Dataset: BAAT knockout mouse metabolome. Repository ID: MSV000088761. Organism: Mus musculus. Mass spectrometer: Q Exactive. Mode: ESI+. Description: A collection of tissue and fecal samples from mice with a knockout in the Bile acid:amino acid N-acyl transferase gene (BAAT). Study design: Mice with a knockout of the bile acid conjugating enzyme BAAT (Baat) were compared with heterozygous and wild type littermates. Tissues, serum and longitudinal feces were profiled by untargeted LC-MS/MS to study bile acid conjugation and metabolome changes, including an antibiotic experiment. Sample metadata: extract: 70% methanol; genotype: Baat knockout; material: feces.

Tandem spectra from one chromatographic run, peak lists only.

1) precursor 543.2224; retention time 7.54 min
104.1068:7, 105.0697:12, 144.0805:8, 146.0608:6, 162.0915:14, 172.0752:16, 187.0860:8, 189.1020:9
190.0873:7, 201.1026:6, 229.0952:7, 267.1116:9, 373.3059:6, 430.3117:6, 483.1976:10, 511.1953:15
515.2283:7, 543.2219:100
